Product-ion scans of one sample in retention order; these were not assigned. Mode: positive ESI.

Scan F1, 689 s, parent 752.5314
strong (>30%): 184.073 146.978
medium (5-30%): 750.540 697.491 694.438 609.536 573.483 570.454 551.499 549.471 478.328 391.285 390.275 388.300 387.297 364.263 361.265 311.249 292.281 239.237 171.117 133.105

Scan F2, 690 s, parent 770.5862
strong (>30%): 184.073
medium (5-30%): 770.593 768.573 767.581 767.536 767.498 767.455 766.532 760.583 756.535 754.510 735.578 629.538 627.544 599.514 577.527 564.514 195.000 185.072 164.009 146.984
weak (<5%): 725.580

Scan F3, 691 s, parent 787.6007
strong (>30%): 184.074
medium (5-30%): 785.584 784.563 185.074 124.995
weak (<5%): 785.430 783.548 724.488 606.582 605.530 603.535 603.493 600.494 578.531 349.216 262.255 186.080 146.979 104.109 98.988

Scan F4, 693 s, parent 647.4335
strong (>30%): 343.195
medium (5-30%): 362.220 361.200 346.167 345.213 344.199 327.225
weak (<5%): 363.216 345.164

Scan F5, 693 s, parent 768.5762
strong (>30%): 184.073
medium (5-30%): 766.556 766.462 765.563 756.541 725.548 707.470 630.549 629.545 625.529 585.548 585.504 563.552 279.261 185.077 166.062 146.980 125.003
weak (<5%): 764.593 756.481 627.550 97.107

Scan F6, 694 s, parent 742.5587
strong (>30%): 184.073
medium (5-30%): 742.557 725.536 185.071 124.999
weak (<5%): 740.524 735.543 734.562 732.545 683.534 603.531 603.496 601.519 349.213 337.271 166.061 146.987 109.099

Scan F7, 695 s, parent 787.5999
strong (>30%): 184.072
medium (5-30%): 787.603 785.583 784.591 784.552 185.075
weak (<5%): 785.515 783.566 782.573 751.456 606.543 605.539 603.479 600.517 578.528 578.472 524.376 186.075 184.894 146.979 125.002 104.104

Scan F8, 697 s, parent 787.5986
strong (>30%): 184.072
medium (5-30%): 787.602 185.074
weak (<5%): 785.593 785.508 784.568 783.573 783.485 782.558 758.486 757.524 756.505 606.560 605.536 601.497 600.450 580.537 186.084 166.065 146.976 125.000 98.982

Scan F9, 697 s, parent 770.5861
strong (>30%): 184.071
medium (5-30%): 770.576 768.588 768.511 767.537 758.529 757.552 756.545 756.487 754.542 629.514 627.518 599.507 577.530 573.465 551.508 337.278 186.078 185.078 166.071 146.980 125.000

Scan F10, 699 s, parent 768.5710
strong (>30%): 184.071
medium (5-30%): 768.577 766.538 765.480 757.561 756.511 629.552 585.492 583.502 563.475 562.497 263.229 194.982 185.073 166.056 146.981 124.999
weak (<5%): 764.526 563.522 164.017

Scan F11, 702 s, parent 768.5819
strong (>30%): 184.073
medium (5-30%): 768.591 766.546 757.551 756.536 563.512 185.072 146.984 109.095
weak (<5%): 765.998 758.555 754.504 710.509 709.517 709.458 707.470 629.558 627.501 562.526 205.193

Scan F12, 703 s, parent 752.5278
strong (>30%): 750.530 184.072 146.980
medium (5-30%): 749.583 697.470 610.518 609.525 573.485 551.505 549.471 549.435 484.298 441.236 390.269 387.285 364.253 362.293 361.275 239.236 175.147 123.113 109.096

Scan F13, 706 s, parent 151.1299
strong (>30%): 151.127 135.103
medium (5-30%): 136.106 134.091 121.097 120.078

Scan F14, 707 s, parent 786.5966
strong (>30%): 786.600 184.073
medium (5-30%): 784.577 783.568 782.554 185.076 146.981 124.997
weak (<5%): 781.531 776.931 756.548 604.505 603.547 603.492 601.500 600.501 599.499 599.445 579.527 578.509 577.517 147.986

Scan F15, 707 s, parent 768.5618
strong (>30%): 768.573 184.074
medium (5-30%): 766.568 766.528 765.435 759.558 758.531 757.546 756.526 754.523 722.435 721.489 709.427 697.419 628.478 599.499 597.484 573.485 563.550 551.475 478.336 146.978

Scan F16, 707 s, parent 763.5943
strong (>30%): 760.580 184.073
medium (5-30%): 761.581 759.579 185.076
weak (<5%): 763.597 758.567 756.547 187.089 186.076 166.066 146.976 124.999

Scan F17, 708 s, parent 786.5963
strong (>30%): 184.073
medium (5-30%): 786.594 784.574 783.566 783.534 782.562 185.075 146.982
weak (<5%): 780.532 780.479 758.574 756.528 723.479 605.495 603.535 600.509 599.483 578.514 577.522 186.084 186.059 124.997

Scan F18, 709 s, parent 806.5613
strong (>30%): 184.071
medium (5-30%): 806.558 804.527 803.530 782.575 780.562 626.508 185.072 146.982
weak (<5%): 803.643 802.547 783.549 756.584 749.514 748.452 625.485 621.506 621.447 599.478

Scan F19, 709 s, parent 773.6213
strong (>30%): 184.071
medium (5-30%): 771.581 771.450 770.590 769.607 769.502 767.510 766.550 758.572 757.567 756.553 756.493 599.460 387.256 339.301 263.239 186.076 185.076 146.980
weak (<5%): 603.527 124.994 98.985

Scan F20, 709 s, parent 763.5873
strong (>30%): 184.073
medium (5-30%): 761.581 760.583 759.561 185.077
weak (<5%): 763.589 756.536 186.075 166.062 146.988 124.999 98.985

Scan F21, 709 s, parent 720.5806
strong (>30%): 720.581 184.073
medium (5-30%): 718.570 583.488
weak (<5%): 104.103

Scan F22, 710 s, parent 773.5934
strong (>30%): 184.072
medium (5-30%): 771.594 770.603 769.544 760.586 757.548 757.497 756.557 756.520 185.079 146.982 124.998
weak (<5%): 771.493 768.611 759.564 758.533 721.499 186.075 104.100

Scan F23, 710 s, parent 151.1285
strong (>30%): 151.131 135.104 134.095
medium (5-30%): 136.100 120.082 104.055

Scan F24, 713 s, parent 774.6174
strong (>30%): 772.622 184.073
medium (5-30%): 772.423 771.564 770.576 768.558 760.587 633.511 387.279 195.002 185.078 163.017 146.984 125.004
weak (<5%): 759.524 758.555 166.060 129.077 98.986

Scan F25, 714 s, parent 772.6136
strong (>30%): 772.618 184.072
medium (5-30%): 770.594 770.557 769.618 769.548 768.503 760.589 760.517 759.557 758.572 758.535 756.546 629.543 185.072 146.981 125.000
weak (<5%): 768.582 759.520 757.441 630.544 599.498

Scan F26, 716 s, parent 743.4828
strong (>30%): 184.073
medium (5-30%): 743.486 605.540 604.543 603.539 146.984
weak (<5%): 734.578 725.553 725.498 683.461 606.511 605.470 604.483 604.444 601.510 559.479 559.423 551.519 508.330 185.074

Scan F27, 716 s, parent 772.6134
strong (>30%): 184.074
medium (5-30%): 772.619 772.606 770.594 770.499 768.585 760.566 758.569 757.559 756.534 599.485 575.493 551.504 339.267 185.077 146.982 125.000 109.099
weak (<5%): 769.561 759.492 627.529 597.477

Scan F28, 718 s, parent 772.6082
strong (>30%): 184.073
medium (5-30%): 772.602 770.592 770.546 768.589 760.554 758.562 757.552 756.546 756.487 629.533 629.497 627.521 599.513 576.500 339.256 185.082 146.980 124.999
weak (<5%): 769.504 757.493 185.072

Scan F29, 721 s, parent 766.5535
strong (>30%): 184.070 146.982
medium (5-30%): 766.555 763.586 762.582 761.567 760.532 759.509 758.561 757.575 756.548 756.490 627.539 627.476 575.510 573.470 551.512 502.297 341.299 185.070 165.166 124.994

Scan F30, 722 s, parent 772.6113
strong (>30%): 184.073
medium (5-30%): 772.622 770.589 769.585 761.591 760.596 759.526 758.566 757.484 756.549 628.524 597.479 185.080 146.981
weak (<5%): 769.519 768.579 768.526 760.533 759.575 757.532 599.497 573.492

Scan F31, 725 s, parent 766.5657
strong (>30%): 756.552 184.072 146.979
medium (5-30%): 764.595 763.588 763.536 762.585 760.593 760.545 759.526 758.568 757.508 756.495 754.523 629.503 628.520 627.540 597.469 341.304 186.075 185.076 125.004

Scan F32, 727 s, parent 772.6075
strong (>30%): 184.070
medium (5-30%): 772.618 770.564 769.565 769.510 768.554 760.587 759.566 758.563 757.558 757.533 756.540 756.489 629.555 629.501 628.538 627.529 597.500 185.075 164.009 146.980 124.994

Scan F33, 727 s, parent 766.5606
strong (>30%): 766.568 184.071
medium (5-30%): 764.527 763.584 762.565 758.580 757.541 756.550 756.474 628.529 627.534 597.455 389.289 341.302 341.269 186.067 185.073 164.012 146.979 125.005
weak (<5%): 760.587 697.444

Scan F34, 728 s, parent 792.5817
strong (>30%): 789.595 184.072
medium (5-30%): 792.575 790.531 789.035 788.622 788.563 782.494 780.559 735.512 621.485 607.566 605.535 186.080 185.076 164.007 147.118 146.979 123.105 120.972
weak (<5%): 606.477 137.140

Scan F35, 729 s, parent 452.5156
strong (>30%): 312.364 172.198
medium (5-30%): 184.216

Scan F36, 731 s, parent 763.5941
strong (>30%): 184.073
medium (5-30%): 761.586 760.579 759.573 185.075 124.999
weak (<5%): 186.073 146.981

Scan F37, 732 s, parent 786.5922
strong (>30%): 184.072
medium (5-30%): 786.592 784.576 783.570 782.565 578.535 185.076 146.979 125.000
weak (<5%): 781.541 780.554 724.489 723.480 600.499 599.495 579.524 577.505 186.075 147.985 121.099 104.105 98.981

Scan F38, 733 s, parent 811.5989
strong (>30%): 184.072 146.982
medium (5-30%): 811.602 810.041 809.968 809.585 809.540 808.580 807.574 807.535 627.498 185.072 124.999
weak (<5%): 782.567 780.561 780.525 780.483 628.499 605.578 605.476 265.253 121.099

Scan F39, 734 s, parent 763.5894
strong (>30%): 184.073
medium (5-30%): 761.583 760.581 759.573 185.076
weak (<5%): 756.553 627.516 186.074 146.975 124.999 104.107

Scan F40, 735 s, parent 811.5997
strong (>30%): 184.072
medium (5-30%): 811.598 810.036 809.575 808.579 807.563 627.533 626.508 185.076 146.979 104.103
weak (<5%): 806.813 804.472 782.537 756.497 625.516 605.545 605.490 603.519 603.471 467.233 147.973

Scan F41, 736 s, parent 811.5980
strong (>30%): 808.569 184.072
medium (5-30%): 811.609 810.029 809.578 809.535 807.564 751.529 627.505 603.511 207.996 185.072 146.976
weak (<5%): 780.551 747.469 629.520 628.540 625.441 606.580 606.532 604.536 604.490

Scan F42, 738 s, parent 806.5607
strong (>30%): 806.552 804.550 623.500 184.073 146.980
medium (5-30%): 780.556 749.465 625.524 624.505 624.462 623.483 622.503 621.480 621.443 603.489 602.497 601.518 601.476 599.492 490.190 239.233 107.081

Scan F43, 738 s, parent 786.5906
strong (>30%): 784.574 783.561 782.564 184.072
medium (5-30%): 786.586 780.536 600.505 599.512 185.073 146.980 124.997
weak (<5%): 724.473 723.509 649.506 603.475 601.476 600.470 599.453 578.503 577.513 186.078 164.012

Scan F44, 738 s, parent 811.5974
strong (>30%): 808.577 184.074
medium (5-30%): 811.599 810.036 809.548 807.566 627.547 626.456 625.513 606.537 467.261 186.071 185.078 147.985 146.981
weak (<5%): 806.578 780.540 631.508 603.530 602.532 575.477 125.001

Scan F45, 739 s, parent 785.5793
strong (>30%): 783.572 782.558 184.072 146.981
medium (5-30%): 785.573 781.547 780.540 780.486 724.499 723.493 599.498 599.458 577.514 576.509 185.076 125.000
weak (<5%): 600.481 598.490 578.514 186.074 164.994 121.107

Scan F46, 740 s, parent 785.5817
strong (>30%): 783.568 782.567 184.073
medium (5-30%): 785.588 781.558 780.563 780.482 577.515 185.079 146.981
weak (<5%): 756.533 724.485 723.451 599.496 598.486 598.430 597.484 578.499 576.495 441.242 240.247 124.999

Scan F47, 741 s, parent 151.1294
strong (>30%): 135.104 134.095
medium (5-30%): 151.130 148.109 136.105 120.083 107.088 105.049

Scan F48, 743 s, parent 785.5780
strong (>30%): 783.560 782.561 184.073 146.981
medium (5-30%): 785.576 781.550 780.533 600.498 599.503 578.527 577.523 185.077 124.999
weak (<5%): 723.502 601.504 597.481 579.504 576.515 576.473 239.237 147.991 123.117

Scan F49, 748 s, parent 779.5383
strong (>30%): 597.483 184.071 146.981
medium (5-30%): 723.488 723.468 722.477 721.476 600.493 599.500 598.487 577.512 576.505 575.498
weak (<5%): 776.530 758.521 757.551 757.471 756.527 724.490 621.485 578.529 465.233

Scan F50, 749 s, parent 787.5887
strong (>30%): 184.073
medium (5-30%): 787.598 785.583 785.531 784.584 783.575 780.549 605.504 600.499 578.523 185.073 146.980
weak (<5%): 747.484 729.492 650.479 649.520 649.451 627.524 606.495 605.548 601.510 124.992

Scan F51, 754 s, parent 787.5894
strong (>30%): 184.073
medium (5-30%): 785.591 784.573 783.563 729.480 185.075 164.007 146.981
weak (<5%): 780.542 760.523 747.518 725.491 724.497 724.421 649.521 649.448 605.463 603.479 600.495 583.496 341.301 124.999

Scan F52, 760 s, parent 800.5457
strong (>30%): 798.544 798.508 797.522 745.474 621.485 184.074 146.980
medium (5-30%): 798.613 798.454 796.512 782.573 780.568 746.438 745.450 622.462 599.501 459.197 419.264 415.214 313.268 164.004 147.990

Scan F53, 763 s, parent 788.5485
strong (>30%): 184.073
medium (5-30%): 786.594 785.582 784.566 780.532 186.076 185.077 146.981 124.999
weak (<5%): 782.564 781.557 781.500 758.574 729.461 650.474 649.509 627.533 606.485 605.539 605.500 583.455 341.320

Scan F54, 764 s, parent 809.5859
strong (>30%): 809.584 806.566 184.074 146.982
medium (5-30%): 807.574 805.554 804.562 804.533 627.532 625.508 624.503 623.489 622.487 621.496 601.511 601.497 185.074
weak (<5%): 805.858 627.501 602.479 166.058 137.133

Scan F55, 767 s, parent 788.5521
strong (>30%): 184.072
medium (5-30%): 786.597 785.590 784.582 780.535 649.530 186.075 185.074 164.008 146.980 124.999
weak (<5%): 782.547 781.542 730.492 729.504 627.456 605.497 435.185 193.117 165.161 131.087 104.109

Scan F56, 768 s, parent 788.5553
strong (>30%): 184.074
medium (5-30%): 786.596 786.537 785.562 784.576 784.555 341.308 279.270 185.076 146.981
weak (<5%): 780.557 649.516 627.522 602.482 280.273 279.249 186.080 120.968 109.103

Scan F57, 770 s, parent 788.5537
strong (>30%): 184.072
medium (5-30%): 788.563 786.594 786.163 785.592 785.537 785.491 784.574 780.508 650.481 649.508 597.484 279.252 185.069 164.004 146.981
weak (<5%): 783.596 781.499 766.563 629.537 604.519 120.965

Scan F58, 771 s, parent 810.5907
strong (>30%): 810.586 808.584 808.551 184.074 146.979
medium (5-30%): 807.572 806.557 806.494 627.534 626.525 626.472 625.513 625.455 624.501 623.467 622.512 603.536 601.489 185.078 148.983 147.983 124.999

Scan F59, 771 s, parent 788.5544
strong (>30%): 184.072
medium (5-30%): 788.548 787.013 786.607 786.589 786.568 786.545 786.445 785.585 784.575 782.522 780.552 747.443 729.415 721.478 649.519 265.228 186.071 185.079 164.010 146.980 125.000

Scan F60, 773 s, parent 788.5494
strong (>30%): 784.585 184.072
medium (5-30%): 788.545 786.992 786.585 785.587 785.540 780.559 780.524 649.521 649.470 605.483 463.221 341.311 186.073 185.077 164.006 146.982 125.000
weak (<5%): 781.504 756.548 730.500

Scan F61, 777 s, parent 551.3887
strong (>30%): 551.389
medium (5-30%): 549.256

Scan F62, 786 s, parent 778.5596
strong (>30%): 721.477 597.484 184.071 146.980
medium (5-30%): 776.566 776.484 775.564 774.506 760.550 723.484 722.487 722.437 635.530 599.494 598.489 598.461 577.518 575.497 387.297 185.079 166.055 120.966

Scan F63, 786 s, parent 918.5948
strong (>30%): 918.595 916.532 916.433 807.547 780.543 597.474

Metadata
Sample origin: Homo sapiens
MS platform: maXis
Material: lung tissue
Extract: ethyl acetate:methanol:water 2:2:1
Clinical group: cystic fibrosis
Method: LC-MS/MS, maXis
Dataset: Cystic Fibrosis Lung Tissue
